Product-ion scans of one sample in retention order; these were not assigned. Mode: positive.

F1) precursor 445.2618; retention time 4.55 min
149.0613 (3), 164.9805 (9), 165.0893 (3), 167.0653 (9), 167.0740 (10), 179.0032 (14), 191.1035 (4), 203.1038 (4), 247.0647 (6), 261.0770 (4), 280.9301 (3), 280.9599 (5), 296.9893 (12), 427.2493 (100), 427.3594 (27), 428.3667 (6), 428.3828 (9), 445.2566 (11)

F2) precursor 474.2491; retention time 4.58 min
147.0200 (11), 147.1174 (2), 148.0241 (3), 148.1193 (2), 165.0301 (4), 210.9919 (4), 229.0013 (4), 305.0316 (3), 306.0371 (3), 361.0968 (5), 362.0995 (10), 417.1588 (26), 418.1620 (100)

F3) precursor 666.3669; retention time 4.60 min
335.1760 (3), 433.1507 (2), 453.1211 (3), 509.1850 (12), 565.2457 (10), 621.3084 (100), 666.3663 (97)

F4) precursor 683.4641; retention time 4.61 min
223.0517 (2), 271.2051 (2), 280.1187 (2), 336.1790 (2), 454.1288 (4), 455.1294 (4), 509.1891 (2), 510.1866 (10), 511.1909 (16), 566.2477 (5), 567.2547 (14), 621.3118 (5), 622.3102 (16), 623.3158 (100), 624.4285 (2), 683.4718 (4)

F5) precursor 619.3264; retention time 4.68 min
431.1448 (18), 509.1700 (100), 565.2432 (63), 619.3300 (74)

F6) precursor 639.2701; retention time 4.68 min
215.1429 (3), 223.0515 (6), 224.0547 (4), 271.2058 (5), 272.2090 (6), 279.1143 (7), 280.1179 (6), 335.1775 (9), 336.1811 (10), 453.1219 (9), 454.1258 (11), 509.1839 (19), 510.1873 (27), 565.2477 (12), 566.2495 (38), 621.3099 (12), 622.3119 (100), 623.9485 (3)

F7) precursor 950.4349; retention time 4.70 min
215.1381 (2), 313.1420 (1), 335.1756 (1), 361.2718 (1), 509.1887 (4), 565.2520 (5), 621.3096 (46), 622.3152 (2), 638.3343 (17), 640.2952 (3), 774.3577 (2), 922.3958 (1), 933.5529 (1), 950.4363 (100)

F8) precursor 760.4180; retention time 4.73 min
138.0906 (4), 139.1239 (28), 140.0675 (8), 140.1200 (28), 184.0731 (100), 185.0767 (8), 186.0793 (3), 621.3171 (9), 643.2870 (13), 644.2974 (19), 659.2563 (9), 700.3855 (4), 719.2792 (80), 742.5817 (15), 760.4236 (67)

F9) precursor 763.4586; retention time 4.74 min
141.1380 (2), 142.1343 (3), 143.1178 (55), 143.1539 (100), 184.0731 (2), 616.1810 (5), 621.3003 (3), 643.2897 (4), 703.3004 (34), 703.4275 (3), 721.3139 (3), 722.2531 (6)

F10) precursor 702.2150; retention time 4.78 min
184.0729 (16), 207.0279 (4), 223.0642 (11), 266.9997 (8), 281.0523 (14), 297.0821 (8), 341.0204 (21), 355.0704 (48), 371.1033 (42), 429.0881 (37), 445.1221 (33), 519.1431 (4), 643.2879 (6), 644.3049 (3), 651.1479 (3), 667.1741 (11), 685.1884 (3), 702.2125 (100)

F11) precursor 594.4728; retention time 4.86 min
100.1126 (29), 165.0908 (2), 184.0714 (2), 391.3209 (3), 391.3408 (2), 397.3838 (2), 419.3506 (7), 432.3936 (2), 461.3743 (2), 479.3636 (7), 487.0474 (3), 487.0687 (3), 495.3657 (10), 499.0979 (2), 508.4386 (3), 577.4699 (2), 577.5044 (1), 594.4709 (100)

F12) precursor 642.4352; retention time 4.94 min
105.0712 (12), 385.2946 (7), 505.3488 (9), 519.3370 (5), 601.4473 (3), 607.3998 (5), 625.3068 (7), 625.3438 (3), 625.4091 (100), 642.4382 (61)

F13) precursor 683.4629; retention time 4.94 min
59.0623 (3), 265.2760 (1), 454.1213 (4), 455.1234 (1), 468.3843 (2), 510.1717 (4), 511.1838 (4), 511.1968 (3), 609.2786 (3), 610.2773 (11), 621.3102 (1), 622.3199 (6), 623.3159 (33), 623.4382 (7), 624.4446 (2), 666.3175 (2), 666.3587 (5), 683.4659 (100)

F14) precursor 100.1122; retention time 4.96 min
53.0416 (5), 55.0574 (100), 83.0871 (73), 100.1140 (56)

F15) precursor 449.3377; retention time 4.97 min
59.0625 (58), 101.1168 (2), 257.0001 (2), 350.2090 (8), 350.3418 (17), 350.3550 (3), 431.3959 (13), 449.3377 (100)

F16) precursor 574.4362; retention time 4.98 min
88.1103 (58), 100.1129 (45), 375.2029 (44), 402.4022 (34), 420.4193 (12), 473.2886 (12), 500.3807 (51), 556.4141 (100)

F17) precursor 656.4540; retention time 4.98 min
119.0828 (18), 309.0418 (5), 337.0753 (3), 505.3525 (5), 591.3506 (2), 591.3823 (8), 639.3096 (9), 639.4271 (100), 656.4583 (50)

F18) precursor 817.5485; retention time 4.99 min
163.1106 (5), 179.1059 (10), 219.1745 (25), 308.1275 (2), 346.1729 (2), 364.1872 (5), 470.2273 (14), 508.2801 (1), 526.2900 (14), 576.2689 (4), 582.3508 (5), 632.3323 (14), 688.3959 (43), 713.4731 (1), 744.4593 (25), 757.5327 (1), 800.5170 (21), 817.5472 (100)

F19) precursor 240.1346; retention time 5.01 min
84.0803 (2), 85.0417 (35), 127.0862 (58), 149.0190 (5), 153.0999 (2), 154.0935 (4), 157.9770 (9), 170.0917 (3), 180.9804 (7), 181.0884 (2), 181.0982 (3), 195.1227 (1), 195.1310 (4), 198.0489 (2), 198.0904 (8), 198.1247 (4), 223.1501 (4), 240.1351 (100)

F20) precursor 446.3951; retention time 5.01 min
83.0846 (5), 137.0978 (5), 164.1086 (3), 165.0906 (85), 179.1015 (4), 193.0856 (4), 202.1276 (4), 205.1204 (7), 217.1265 (3), 290.2879 (8), 308.3041 (11), 347.1890 (3), 400.3749 (7), 410.3446 (8), 413.3657 (3), 418.3746 (7), 428.3879 (100), 429.3709 (53)

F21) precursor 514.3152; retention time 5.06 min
85.0307 (27), 100.1105 (100), 119.0862 (76), 281.1363 (37), 415.2095 (82), 415.2311 (15)

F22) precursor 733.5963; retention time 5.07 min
184.0733 (29), 675.5441 (100), 733.5975 (16)

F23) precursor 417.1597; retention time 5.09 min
83.0546 (2), 147.0174 (5), 147.1169 (5), 162.9490 (2), 213.1632 (1), 215.1470 (4), 223.0533 (4), 229.0010 (5), 236.2356 (3), 271.2012 (2), 279.1117 (5), 305.0329 (3), 335.1785 (5), 348.2362 (2), 348.2489 (2), 357.2529 (17), 361.1006 (15), 417.1633 (100)

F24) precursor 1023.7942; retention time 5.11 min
184.0724 (14), 403.3689 (4), 514.4706 (4), 519.4960 (17), 638.4445 (6), 675.5453 (88), 676.5416 (5), 681.5634 (4), 697.5255 (81), 698.5246 (6), 699.5505 (4), 778.0505 (3), 961.5130 (3), 1005.6343 (6), 1005.6636 (10), 1005.7098 (4), 1006.4925 (3), 1023.7963 (100)

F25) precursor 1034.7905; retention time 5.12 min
514.4656 (7), 638.4492 (21), 644.2892 (3), 697.5276 (100), 698.5258 (5), 698.5490 (2), 1034.8009 (77)

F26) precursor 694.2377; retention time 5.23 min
74.0960 (2), 83.0890 (2), 100.1131 (27), 184.0722 (3), 407.2595 (1), 579.5339 (49), 634.1920 (7), 677.5145 (2), 694.2400 (100)

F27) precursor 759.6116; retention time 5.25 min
184.0736 (26), 701.5609 (100), 759.6092 (20)

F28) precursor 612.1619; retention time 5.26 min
207.0319 (12), 223.0622 (31), 265.0205 (5), 266.9989 (6), 281.0529 (99), 297.0807 (64), 299.0621 (14), 355.0717 (100), 371.1064 (6), 373.0812 (7), 487.0650 (7), 595.1345 (14), 595.1597 (10), 612.1646 (96)

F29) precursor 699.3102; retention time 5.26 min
184.0712 (78), 516.4659 (41), 595.1742 (15), 595.1887 (45), 639.1665 (100), 654.4709 (16), 682.3790 (32), 682.4052 (79)

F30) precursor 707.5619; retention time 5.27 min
474.4591 (1), 494.4890 (1), 500.4812 (2), 518.4858 (1), 518.5056 (1), 524.5015 (13), 648.4924 (23), 705.2868 (1), 707.5659 (100)

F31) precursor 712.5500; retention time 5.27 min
184.0727 (37), 500.4801 (4), 540.4767 (20), 664.4694 (31), 695.5259 (2), 700.4937 (2), 701.5575 (100), 702.5768 (4)

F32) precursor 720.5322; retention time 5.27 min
100.1131 (2), 415.1819 (2), 621.3467 (100), 720.5300 (10)

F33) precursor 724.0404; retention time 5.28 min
146.9793 (2), 500.4789 (3), 540.4775 (74), 541.4788 (30), 664.4686 (100), 665.4695 (39), 724.0404 (18)

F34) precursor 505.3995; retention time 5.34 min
59.0625 (46), 133.1018 (4), 445.3690 (12), 505.4037 (100)

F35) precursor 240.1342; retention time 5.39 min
85.0408 (18), 127.0869 (56), 149.0246 (3), 155.0825 (3), 156.0463 (6), 180.9804 (4), 195.1223 (4), 198.0912 (12), 198.1319 (2), 223.0990 (3), 240.1365 (100)

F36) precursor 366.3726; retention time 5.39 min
84.0828 (7), 88.1133 (30), 100.1139 (15), 127.0851 (6), 139.0207 (6), 181.0577 (16), 201.0439 (9), 223.1061 (25), 267.1720 (7), 279.0946 (100), 282.1839 (8), 283.1793 (12), 307.1766 (6), 324.1873 (7), 331.3367 (6), 349.2882 (11), 349.3439 (26), 366.3752 (90)

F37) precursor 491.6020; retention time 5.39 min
83.0873 (5), 84.0889 (3), 100.1129 (100), 101.1154 (26), 149.0206 (3), 165.0903 (3), 392.2931 (3)

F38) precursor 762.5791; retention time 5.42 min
184.0725 (19), 576.5060 (2), 704.5222 (100), 762.5760 (56)

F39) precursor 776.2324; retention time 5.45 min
184.0726 (2), 207.0311 (2), 221.0836 (2), 223.0636 (8), 266.9979 (7), 281.0506 (21), 297.0810 (8), 341.0171 (18), 355.0700 (46), 371.1007 (49), 389.1133 (3), 415.0361 (4), 429.0885 (26), 445.1196 (29), 503.1074 (18), 519.1357 (6), 741.1947 (22), 776.2307 (100)

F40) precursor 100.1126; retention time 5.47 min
53.0415 (4), 55.0577 (100), 83.0874 (72), 100.1142 (55)

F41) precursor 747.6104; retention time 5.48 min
184.0732 (36), 689.5609 (100), 729.5922 (2), 747.6030 (53)

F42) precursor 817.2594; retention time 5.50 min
59.0629 (10), 179.1066 (13), 184.0724 (8), 219.1721 (21), 233.1876 (3), 470.2212 (4), 582.3528 (5), 632.3525 (4), 668.4313 (5), 688.3878 (6), 711.5471 (4), 730.5401 (33), 744.4417 (5), 756.5128 (4), 759.5522 (9), 800.5189 (6), 800.5499 (7), 817.2644 (100)

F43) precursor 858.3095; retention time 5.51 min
59.0627 (2), 100.1131 (15), 184.0778 (3), 522.9668 (1), 624.4973 (1), 717.4481 (2), 730.5513 (3), 776.5017 (5), 776.5237 (9), 800.5444 (1), 800.5781 (2), 812.5573 (1), 836.5087 (1), 858.3132 (100)

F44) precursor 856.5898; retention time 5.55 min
184.0723 (88), 628.2744 (11), 631.4123 (13), 633.4333 (34), 662.4446 (9), 671.4473 (32), 711.4681 (11), 712.4706 (9), 731.5206 (13), 753.5197 (13), 754.5372 (14), 755.5366 (48), 757.5388 (29), 796.4512 (15), 796.5051 (16), 797.5781 (8), 798.5647 (100), 838.6341 (16)

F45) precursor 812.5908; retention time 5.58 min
184.0734 (16), 502.3241 (2), 576.5202 (3), 584.3300 (2), 626.5209 (3), 627.5363 (4), 752.5119 (7), 754.5333 (100), 794.6122 (6), 812.5875 (56)

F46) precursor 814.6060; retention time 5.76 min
184.0732 (13), 756.5524 (100), 814.6041 (21)

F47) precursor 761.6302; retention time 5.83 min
184.0736 (26), 703.5739 (100)

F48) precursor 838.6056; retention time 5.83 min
184.0737 (13), 653.5479 (2), 780.5535 (100), 838.6036 (22)

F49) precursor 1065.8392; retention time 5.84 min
184.0740 (17), 542.4854 (7), 666.4819 (26), 703.5731 (100), 704.5715 (4), 725.5162 (3), 725.5535 (68), 780.5543 (2), 806.0910 (2), 1065.8492 (64)

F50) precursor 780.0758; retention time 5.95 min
184.0730 (100), 596.4738 (14), 597.4750 (4), 720.4679 (11), 721.4677 (5)

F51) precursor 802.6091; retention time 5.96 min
146.9823 (2), 184.0736 (27), 219.1741 (36), 220.1776 (16), 597.4872 (4), 603.5364 (2), 619.4705 (46), 743.4632 (46), 744.5537 (100), 785.5325 (7)

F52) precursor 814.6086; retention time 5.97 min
184.0728 (16), 341.3054 (2), 342.3094 (3), 627.5333 (7), 628.5376 (11), 629.5416 (59), 673.5183 (7), 756.5541 (100)

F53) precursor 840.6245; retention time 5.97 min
184.0732 (12), 782.5696 (100), 840.6135 (31)

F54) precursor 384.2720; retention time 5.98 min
86.0971 (2), 118.9203 (2), 127.0813 (1), 136.9309 (2), 162.9465 (16), 166.0623 (1), 184.0721 (3), 222.0183 (8), 253.1608 (1), 262.2537 (10), 264.2690 (4), 266.1644 (1), 288.9345 (2), 322.2428 (1), 345.7272 (1), 369.2638 (1), 375.2679 (19), 384.2720 (100)

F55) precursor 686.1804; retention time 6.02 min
207.0324 (6), 223.0627 (13), 267.0013 (9), 281.0514 (27), 297.0826 (11), 341.0204 (5), 355.0694 (78), 371.1020 (50), 373.0800 (4), 429.0877 (14), 669.1635 (4), 686.1810 (100)

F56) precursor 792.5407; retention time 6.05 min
184.0729 (19), 603.5325 (100), 609.4859 (4), 705.5973 (3), 733.4668 (3), 733.4927 (3), 733.5570 (7), 734.5573 (39), 754.5364 (4), 755.5371 (3), 775.5477 (11)

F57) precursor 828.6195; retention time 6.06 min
146.9819 (3), 184.0730 (3), 623.5027 (9), 645.4850 (86), 769.4781 (100), 770.5695 (3)

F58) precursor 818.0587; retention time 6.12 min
184.0730 (40), 185.0749 (5), 623.4956 (4), 645.4789 (22), 646.4897 (11), 717.5970 (3), 759.5703 (35), 760.5711 (4), 769.4761 (19), 770.4756 (13), 770.5087 (3), 804.5768 (4), 805.5469 (7), 806.5681 (100), 807.5714 (77), 808.5713 (5), 809.5869 (3), 818.0535 (31)

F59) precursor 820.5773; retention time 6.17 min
124.9969 (1), 162.9533 (1), 184.0733 (16), 185.0754 (1), 603.5443 (1), 637.4269 (1), 758.5750 (4), 759.5681 (5), 761.4450 (10), 762.5618 (2), 762.5897 (2), 782.5697 (4), 783.5551 (1), 783.5821 (3), 820.5800 (100)

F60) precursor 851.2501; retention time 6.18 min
223.0524 (9), 281.0656 (10), 282.0463 (18), 297.0868 (18), 342.0140 (6), 355.0778 (25), 356.0772 (40), 371.0952 (21), 371.1078 (10), 430.0922 (6), 445.1220 (39), 446.1195 (25), 579.5257 (11), 623.5059 (20), 764.5015 (29), 764.5320 (25), 816.2200 (13), 851.2394 (100)

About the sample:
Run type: pooled QC
Method: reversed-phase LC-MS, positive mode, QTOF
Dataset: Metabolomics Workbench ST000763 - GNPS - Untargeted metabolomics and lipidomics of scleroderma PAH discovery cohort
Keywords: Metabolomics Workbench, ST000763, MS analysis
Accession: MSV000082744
